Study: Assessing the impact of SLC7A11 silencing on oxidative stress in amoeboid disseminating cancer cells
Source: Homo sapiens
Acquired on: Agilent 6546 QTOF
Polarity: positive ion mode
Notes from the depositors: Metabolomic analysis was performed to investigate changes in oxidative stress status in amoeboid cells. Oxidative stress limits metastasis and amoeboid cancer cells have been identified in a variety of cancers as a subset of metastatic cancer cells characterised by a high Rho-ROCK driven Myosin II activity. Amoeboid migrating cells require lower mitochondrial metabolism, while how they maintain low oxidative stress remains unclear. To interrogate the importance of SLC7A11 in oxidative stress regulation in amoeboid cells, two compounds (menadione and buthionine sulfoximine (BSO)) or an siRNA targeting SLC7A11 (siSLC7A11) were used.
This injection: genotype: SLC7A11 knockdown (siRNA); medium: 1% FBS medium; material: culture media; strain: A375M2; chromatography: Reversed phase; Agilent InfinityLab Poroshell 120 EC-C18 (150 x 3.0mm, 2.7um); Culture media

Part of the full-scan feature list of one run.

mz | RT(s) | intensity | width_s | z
257.087 | 676 | 2.5e4 | 10 | 1
104.051 | 676 | 2.2e4 | 11 | -
391.066 | 676 | 2.0e4 | 9 | -
194.078 | 676 | 2.0e4 | 9 | -
159.089 | 676 | 1.9e4 | 10 | -
199.081 | 676 | 1.9e4 | 11 | -
194.061 | 676 | 1.9e4 | 11 | -
307.107 | 676 | 1.8e4 | 10 | -
567.020 | 676 | 1.7e4 | 11 | 1
202.029 | 676 | 1.7e4 | 9 | -
743.164 | 676 | 1.5e4 | 8 | -
273.051 | 676 | 1.2e4 | 9 | -
234.109 | 676 | 9.9e3 | 9 | -
699.175 | 676 | 9.7e3 | 6 | -
143.062 | 676 | 9.3e3 | 9 | -
230.138 | 676 | 8.6e3 | 8 | -
113.106 | 676 | 8.5e3 | 10 | -
213.097 | 676 | 8.5e3 | 10 | -
1095.266 | 676 | 8.0e3 | 7 | -
157.095 | 676 | 7.9e3 | 10 | -
158.055 | 676 | 7.8e3 | 7 | -
185.068 | 676 | 7.7e3 | 9 | -
257.125 | 676 | 7.3e3 | 7 | -
301.113 | 676 | 7.1e3 | 10 | -
749.178 | 676 | 7.0e3 | 8 | -
912.729 | 676 | 6.8e3 | 6 | -
855.867 | 676 | 6.5e3 | 6 | -
287.115 | 676 | 6.4e3 | 9 | -
289.097 | 676 | 6.3e3 | 10 | -
1140.820 | 676 | 6.0e3 | 5 | -
220.039 | 677 | 2.3e4 | 10 | -
235.071 | 677 | 1.6e4 | 11 | -
291.112 | 677 | 1.4e4 | 10 | -
218.045 | 677 | 1.2e4 | 9 | -
216.060 | 677 | 9.8e3 | 10 | -
986.847 | 677 | 9.5e3 | 4 | -
147.024 | 677 | 9.0e3 | 9 | -
978.130 | 677 | 8.7e3 | 6 | -
1051.293 | 677 | 8.4e3 | 8 | -
172.040 | 677 | 7.2e3 | 10 | -
1053.221 | 677 | 6.9e3 | 5 | -
1052.988 | 677 | 6.6e3 | 5 | -
1053.069 | 677 | 6.3e3 | 6 | -
551.045 | 677 | 5.9e3 | 9 | -
1053.298 | 677 | 5.9e3 | 5 | -
921.061 | 678 | 1.4e4 | 6 | -
385.214 | 678 | 1.1e4 | 5 | -
921.127 | 678 | 1.1e4 | 5 | -
921.258 | 678 | 9.0e3 | 6 | -
978.348 | 678 | 7.8e3 | 7 | -
1062.840 | 678 | 7.7e3 | 4 | -
1141.241 | 678 | 6.9e3 | 5 | -
170.058 | 679 | 3.3e4 | 4 | -
142.063 | 679 | 3.2e4 | 4 | -
117.065 | 679 | 1.0e4 | 8 | -
913.196 | 679 | 7.1e3 | 6 | -
130.063 | 692 | 3.9e4 | 7 | 1
132.079 | 692 | 3.3e4 | 7 | -
158.082 | 692 | 3.3e4 | 7 | -
146.058 | 692 | 3.1e4 | 7 | -
120.078 | 692 | 3.1e4 | 6 | -
144.079 | 692 | 2.7e4 | 6 | -
146.095 | 692 | 2.5e4 | 7 | -
104.048 | 692 | 1.9e4 | 7 | -
107.047 | 692 | 1.6e4 | 6 | -
143.071 | 692 | 1.1e4 | 6 | -
170.057 | 692 | 1.0e4 | 5 | -
131.047 | 692 | 9.6e3 | 6 | -
172.073 | 692 | 8.9e3 | 5 | -
115.053 | 692 | 8.8e3 | 5 | -
263.135 | 692 | 8.7e3 | 5 | -
142.063 | 692 | 8.6e3 | 5 | -
103.053 | 693 | 3.4e4 | 7 | -
126.053 | 693 | 2.0e4 | 7 | -
117.056 | 693 | 1.8e4 | 7 | -
129.068 | 693 | 9.4e3 | 5 | -
192.099 | 693 | 8.5e3 | 6 | -
217.130 | 693 | 6.4e3 | 5 | -
105.043 | 693 | 6.0e3 | 4 | -
313.112 | 694 | 1.1e4 | 5 | -
1390.531 | 702 | 6.4e3 | 11 | -
243.084 | 703 | 1.3e4 | 4 | -
791.573 | 707 | 6.1e3 | 6 | -
211.141 | 709 | 1.1e4 | 25 | -
196.904 | 714 | 9.0e3 | 17 | -
172.073 | 721 | 3.7e4 | 7 | -
107.047 | 721 | 3.2e4 | 7 | -
217.130 | 721 | 2.4e4 | 7 | -
105.043 | 721 | 2.2e4 | 7 | -
937.316 | 721 | 2.0e4 | 5 | 1
192.098 | 721 | 1.7e4 | 6 | -
102.045 | 721 | 1.4e4 | 6 | -
647.197 | 721 | 1.4e4 | 5 | -
603.225 | 721 | 1.4e4 | 5 | -
130.070 | 721 | 1.4e4 | 6 | -
329.077 | 721 | 9.8e3 | 6 | -
227.114 | 721 | 9.5e3 | 4 | -
959.300 | 721 | 8.8e3 | 5 | -
795.158 | 721 | 7.1e3 | 5 | -
143.079 | 721 | 5.8e3 | 5 | -
129.068 | 722 | 4.3e4 | 7 | -
619.198 | 722 | 3.1e4 | 5 | 1
203.115 | 722 | 2.9e4 | 7 | -
263.135 | 722 | 2.3e4 | 6 | -
131.047 | 722 | 2.1e4 | 7 | -
909.320 | 722 | 2.0e4 | 5 | -
144.078 | 722 | 1.6e4 | 6 | -
505.037 | 722 | 1.5e4 | 7 | -
158.057 | 722 | 7.0e3 | 5 | -
214.915 | 728 | 8.6e3 | 41 | -
196.904 | 728 | 8.0e3 | 19 | -
331.203 | 730 | 7.4e3 | 8 | -
700.166 | 734 | 1.4e4 | 22 | 1
399.193 | 739 | 8.0e3 | 4 | -
274.087 | 750 | 7.1e3 | 16 | -
657.224 | 751 | 1.6e4 | 23 | -
385.140 | 771 | 3.6e4 | 6 | 1
1247.451 | 772 | 7.2e3 | 8 | -
1225.175 | 773 | 1.4e4 | 5 | -
1225.465 | 773 | 1.2e4 | 11 | -
1225.314 | 773 | 9.9e3 | 7 | -
1225.296 | 773 | 9.2e3 | 9 | -
1227.597 | 773 | 8.8e3 | 6 | -
1247.305 | 773 | 7.7e3 | 6 | -
1433.035 | 773 | 7.4e3 | 8 | -
1074.267 | 773 | 7.2e3 | 5 | 2
1072.281 | 773 | 7.0e3 | 7 | -
1430.036 | 773 | 6.6e3 | 4 | -
1222.788 | 773 | 6.3e3 | 6 | -
1455.379 | 773 | 6.2e3 | 5 | -
1222.178 | 774 | 4.5e4 | 6 | 1
1222.320 | 774 | 4.2e4 | 7 | -
1222.465 | 774 | 3.9e4 | 7 | -
1069.655 | 774 | 3.6e4 | 6 | -
1069.405 | 774 | 3.5e4 | 6 | 1
1069.781 | 774 | 3.4e4 | 6 | -
1069.533 | 774 | 3.3e4 | 7 | -
1222.605 | 774 | 2.7e4 | 7 | -
1222.745 | 774 | 2.1e4 | 7 | -
1069.906 | 774 | 2.1e4 | 7 | -
1221.884 | 774 | 2.0e4 | 7 | 1
1070.030 | 774 | 2.0e4 | 6 | -
1221.906 | 774 | 1.7e4 | 8 | -
1069.279 | 774 | 1.6e4 | 7 | -
1222.766 | 774 | 1.5e4 | 6 | -
950.803 | 774 | 1.5e4 | 7 | -
1070.156 | 774 | 1.2e4 | 6 | -
950.692 | 774 | 1.2e4 | 5 | 3
1069.924 | 774 | 1.1e4 | 11 | -
1425.367 | 774 | 1.1e4 | 6 | 3
1225.749 | 774 | 1.0e4 | 10 | -
1221.755 | 774 | 9.5e3 | 7 | -
1429.364 | 774 | 9.5e3 | 9 | -
950.583 | 774 | 9.4e3 | 5 | 3
1225.447 | 774 | 9.3e3 | 8 | -
1429.700 | 774 | 9.0e3 | 8 | -
950.711 | 774 | 8.8e3 | 7 | -
1069.161 | 774 | 8.7e3 | 4 | -
1227.741 | 774 | 8.4e3 | 5 | -
1429.195 | 774 | 8.1e3 | 5 | 3
1074.527 | 774 | 7.6e3 | 4 | -
1431.857 | 774 | 7.5e3 | 5 | 2
1426.358 | 774 | 7.1e3 | 8 | -
1225.036 | 774 | 7.1e3 | 4 | -
1074.149 | 774 | 6.8e3 | 5 | 2
1225.892 | 774 | 6.6e3 | 6 | -
1072.147 | 774 | 6.5e3 | 6 | -
1074.396 | 774 | 6.2e3 | 6 | -
1222.037 | 775 | 2.8e4 | 7 | 1
1426.203 | 775 | 1.5e4 | 7 | -
291.115 | 775 | 1.5e4 | 4 | -
1425.553 | 775 | 1.3e4 | 8 | 3
1223.027 | 775 | 1.1e4 | 5 | -
1225.612 | 775 | 9.1e3 | 9 | -
951.144 | 775 | 8.9e3 | 7 | -
1429.218 | 775 | 7.7e3 | 8 | 3
1247.736 | 775 | 6.9e3 | 7 | -
1429.386 | 775 | 6.6e3 | 9 | -
1426.538 | 775 | 6.6e3 | 4 | -
1072.269 | 775 | 6.4e3 | 6 | -
1227.451 | 775 | 6.2e3 | 5 | -
1247.325 | 775 | 6.2e3 | 7 | -
1227.617 | 775 | 6.2e3 | 5 | -
1074.287 | 775 | 6.1e3 | 5 | 2
1069.799 | 776 | 1.5e4 | 9 | -
1069.680 | 776 | 1.0e4 | 7 | -
1425.734 | 776 | 9.1e3 | 8 | -
1072.399 | 776 | 7.1e3 | 7 | -
1240.482 | 777 | 1.3e4 | 9 | -
1240.620 | 777 | 1.0e4 | 17 | -
1239.770 | 777 | 8.1e3 | 10 | -
1245.461 | 777 | 7.0e3 | 11 | -
581.163 | 778 | 2.3e4 | 12 | 1
1240.181 | 778 | 2.1e4 | 9 | -
1239.900 | 778 | 1.2e4 | 10 | 1
1240.355 | 778 | 1.0e4 | 11 | -
603.144 | 778 | 7.0e3 | 8 | -
1446.205 | 778 | 7.0e3 | 6 | 2
1240.037 | 779 | 1.9e4 | 9 | -
1085.285 | 779 | 1.8e4 | 7 | -
1085.161 | 779 | 1.7e4 | 10 | -
1240.336 | 779 | 1.6e4 | 9 | -
1240.468 | 779 | 1.4e4 | 11 | -
1085.035 | 779 | 1.2e4 | 10 | -
1084.918 | 779 | 9.9e3 | 8 | 2
964.591 | 779 | 9.1e3 | 4 | -
1085.670 | 779 | 8.3e3 | 12 | -
1243.181 | 779 | 8.3e3 | 8 | -
1240.747 | 779 | 8.2e3 | 8 | -
1243.320 | 779 | 7.5e3 | 4 | -
1085.785 | 779 | 6.8e3 | 7 | -
1085.405 | 780 | 1.5e4 | 7 | -
1240.055 | 780 | 1.3e4 | 10 | -
1240.198 | 780 | 1.1e4 | 15 | -
1239.752 | 780 | 9.7e3 | 8 | 1
1084.907 | 780 | 8.1e3 | 11 | 2
1446.734 | 780 | 7.6e3 | 14 | -
964.706 | 780 | 7.3e3 | 9 | -
1243.483 | 780 | 6.9e3 | 5 | -
1245.598 | 780 | 6.8e3 | 9 | -
1446.565 | 780 | 6.8e3 | 10 | 2
1447.034 | 780 | 6.6e3 | 7 | -
964.928 | 780 | 6.5e3 | 5 | -
1265.182 | 780 | 5.9e3 | 7 | -
1240.325 | 781 | 1.8e4 | 10 | -
425.130 | 781 | 1.3e4 | 8 | -
1446.378 | 781 | 1.0e4 | 9 | 2
1446.695 | 781 | 8.3e3 | 7 | -
964.810 | 781 | 6.9e3 | 7 | -
1446.223 | 781 | 6.8e3 | 8 | 3
1085.174 | 782 | 1.1e4 | 9 | -
277.135 | 782 | 1.1e4 | 5 | -
1446.860 | 782 | 6.3e3 | 9 | 2
1085.537 | 783 | 1.2e4 | 11 | -
1085.296 | 783 | 1.1e4 | 11 | -
1085.051 | 783 | 7.7e3 | 9 | 2
1240.500 | 784 | 6.7e3 | 12 | -
1258.209 | 785 | 6.9e3 | 6 | -
1257.907 | 786 | 6.9e3 | 10 | -
1258.186 | 786 | 6.9e3 | 6 | -
371.234 | 787 | 2.4e4 | 6 | -
1258.045 | 787 | 7.8e3 | 16 | -
1100.912 | 788 | 6.1e3 | 7 | -
389.243 | 794 | 7.9e3 | 16 | -
627.639 | 800 | 6.3e3 | 16 | -
158.958 | 801 | 8.9e3 | 44 | -
338.152 | 802 | 1.1e4 | 5 | -
346.252 | 804 | 3.0e4 | 5 | -
389.107 | 804 | 2.8e4 | 6 | 1
290.112 | 804 | 1.4e4 | 6 | -
311.131 | 804 | 8.2e3 | 5 | -
269.130 | 806 | 8.4e3 | 7 | -
336.185 | 806 | 7.7e3 | 6 | -
190.082 | 808 | 1.5e4 | 4 | -
371.234 | 810 | 2.7e4 | 5 | -
186.019 | 812 | 1.7e4 | 9 | -
204.003 | 812 | 8.5e3 | 5 | -
1091.212 | 812 | 7.9e3 | 6 | 1
889.113 | 812 | 6.7e3 | 5 | -
420.053 | 812 | 6.4e3 | 6 | -
1092.207 | 812 | 6.3e3 | 6 | -
238.022 | 812 | 6.1e3 | 5 | -
555.021 | 812 | 6.1e3 | 7 | -
116.051 | 812 | 6.0e3 | 6 | -
307.106 | 813 | 4.3e4 | 7 | 1
1041.233 | 813 | 4.1e4 | 6 | 1
441.603 | 813 | 3.9e4 | 6 | 2
735.138 | 813 | 3.3e4 | 7 | 1
358.123 | 813 | 3.2e4 | 7 | -
253.126 | 813 | 2.7e4 | 7 | -
239.075 | 813 | 2.5e4 | 7 | -
883.101 | 813 | 2.3e4 | 7 | 1
142.029 | 813 | 2.2e4 | 8 | -
1069.228 | 813 | 2.2e4 | 6 | 1
707.140 | 813 | 2.2e4 | 6 | 1
362.087 | 813 | 1.8e4 | 6 | 2
266.543 | 813 | 1.8e4 | 7 | 2
346.085 | 813 | 1.8e4 | 6 | 2
345.052 | 813 | 1.6e4 | 7 | -
494.132 | 813 | 1.6e4 | 6 | -
1375.323 | 813 | 1.6e4 | 5 | 1
1025.255 | 813 | 1.5e4 | 6 | 1
251.111 | 813 | 1.5e4 | 7 | -
274.557 | 813 | 1.5e4 | 6 | -
532.078 | 813 | 1.5e4 | 6 | 1
153.997 | 813 | 1.4e4 | 7 | -
433.589 | 813 | 1.2e4 | 6 | 2
516.102 | 813 | 1.1e4 | 5 | 1
510.159 | 813 | 9.8e3 | 5 | -
213.135 | 813 | 9.3e3 | 7 | -
359.119 | 813 | 9.3e3 | 6 | -
354.100 | 813 | 9.2e3 | 5 | -
1403.316 | 813 | 8.9e3 | 5 | 1
729.126 | 813 | 8.7e3 | 6 | -
159.089 | 813 | 8.6e3 | 6 | -
1425.297 | 813 | 8.3e3 | 7 | 1
130.063 | 813 | 8.3e3 | 6 | -
187.026 | 813 | 8.0e3 | 6 | -
679.146 | 813 | 7.9e3 | 4 | -
291.111 | 813 | 7.9e3 | 7 | -
354.600 | 813 | 7.5e3 | 4 | -
301.063 | 813 | 7.5e3 | 5 | -
198.949 | 813 | 7.3e3 | 6 | -
403.074 | 813 | 7.1e3 | 8 | -
1425.320 | 813 | 7.1e3 | 5 | -
669.194 | 813 | 6.8e3 | 4 | -
533.034 | 813 | 6.6e3 | 7 | -
170.042 | 813 | 5.9e3 | 6 | -
724.967 | 813 | 5.9e3 | 6 | -
367.126 | 814 | 3.4e4 | 5 | 1
549.007 | 814 | 2.2e4 | 9 | -
181.070 | 814 | 1.5e4 | 8 | -
1063.213 | 814 | 1.2e4 | 6 | 1
753.144 | 814 | 1.2e4 | 7 | 1
723.199 | 814 | 1.0e4 | 4 | -
217.060 | 814 | 9.8e3 | 11 | -
103.052 | 814 | 8.6e3 | 8 | -
382.190 | 814 | 7.8e3 | 11 | -
395.037 | 814 | 7.0e3 | 4 | -
138.019 | 814 | 6.8e3 | 7 | -
214.013 | 814 | 6.3e3 | 7 | -
905.076 | 814 | 6.0e3 | 6 | -
419.051 | 815 | 2.2e4 | 10 | -
320.155 | 817 | 2.7e4 | 6 | 1
398.125 | 820 | 3.5e4 | 6 | 1
333.245 | 822 | 2.3e4 | 6 | -
198.182 | 828 | 2.5e4 | 7 | -
226.176 | 828 | 1.6e4 | 7 | -
244.186 | 828 | 6.6e3 | 4 | -
488.290 | 833 | 7.2e3 | 4 | -
471.212 | 834 | 3.3e4 | 12 | 1
471.176 | 835 | 3.3e4 | 6 | 1
176.968 | 837 | 6.2e3 | 18 | -
336.186 | 843 | 6.9e3 | 19 | -
382.190 | 843 | 6.0e3 | 16 | -
160.040 | 846 | 6.1e3 | 14 | -
709.185 | 848 | 1.4e4 | 11 | 1
447.285 | 848 | 1.1e4 | 16 | -
353.111 | 849 | 8.1e3 | 10 | -
289.136 | 851 | 6.2e3 | 9 | -
424.105 | 857 | 2.2e4 | 6 | -
536.275 | 857 | 1.7e4 | 5 | -
514.292 | 858 | 8.2e3 | 5 | -
242.280 | 861 | 2.1e4 | 6 | -
589.444 | 861 | 1.2e4 | 14 | 1
611.426 | 863 | 1.6e4 | 18 | 1
518.313 | 864 | 6.1e3 | 55 | -
627.641 | 866 | 7.7e3 | 123 | -
608.225 | 867 | 3.0e4 | 7 | 1
664.191 | 867 | 1.6e4 | 7 | 1
332.595 | 867 | 9.1e3 | 6 | -
710.186 | 867 | 7.8e3 | 9 | -
626.236 | 868 | 1.5e4 | 7 | 1
323.590 | 868 | 6.9e3 | 5 | -
345.082 | 869 | 9.4e3 | 6 | -
416.176 | 870 | 5.9e3 | 5 | -
337.193 | 871 | 5.8e3 | 6 | -
377.187 | 872 | 6.6e3 | 5 | -
523.172 | 874 | 3.9e4 | 6 | 1
539.145 | 875 | 6.9e3 | 5 | -
496.332 | 876 | 6.0e3 | 56 | -
212.115 | 880 | 1.2e4 | 4 | -
320.253 | 882 | 2.7e4 | 6 | 1
147.078 | 882 | 1.3e4 | 6 | -
382.191 | 882 | 9.7e3 | 7 | -
191.103 | 882 | 6.9e3 | 5 | -
336.248 | 883 | 1.6e4 | 5 | 1
477.156 | 883 | 5.9e3 | 10 | -
158.958 | 888 | 8.9e3 | 151 | -
557.212 | 888 | 8.7e3 | 6 | -
274.270 | 892 | 2.9e4 | 6 | -
196.904 | 893 | 2.3e4 | 136 | -
213.143 | 893 | 1.7e4 | 7 | -
453.204 | 893 | 1.5e4 | 7 | 1
313.353 | 893 | 1.1e4 | 9 | -
320.326 | 893 | 6.6e3 | 7 | -
338.337 | 894 | 3.3e4 | 8 | 1
377.345 | 894 | 2.0e4 | 6 | 1
301.280 | 894 | 1.5e4 | 6 | -
240.228 | 894 | 1.2e4 | 6 | -
318.295 | 896 | 1.7e4 | 5 | -
340.277 | 896 | 9.0e3 | 5 | -
353.225 | 896 | 6.1e3 | 7 | -
501.191 | 897 | 6.3e3 | 4 | -
539.146 | 898 | 2.8e4 | 6 | 1
102.924 | 899 | 6.1e3 | 112 | -
214.915 | 900 | 2.5e4 | 174 | -
453.182 | 900 | 7.7e3 | 8 | -
362.321 | 901 | 5.9e3 | 7 | -
118.919 | 903 | 1.4e4 | 150 | -
335.101 | 903 | 9.9e3 | 13 | -
323.142 | 904 | 5.9e3 | 14 | -
249.217 | 905 | 2.4e4 | 13 | 1
506.331 | 905 | 6.7e3 | 13 | -
365.272 | 907 | 3.8e4 | 6 | 1
240.229 | 907 | 1.8e4 | 7 | -
399.193 | 907 | 1.7e4 | 19 | 1
343.291 | 907 | 1.6e4 | 7 | 1
505.328 | 908 | 1.8e4 | 16 | -
353.225 | 909 | 1.2e4 | 9 | -
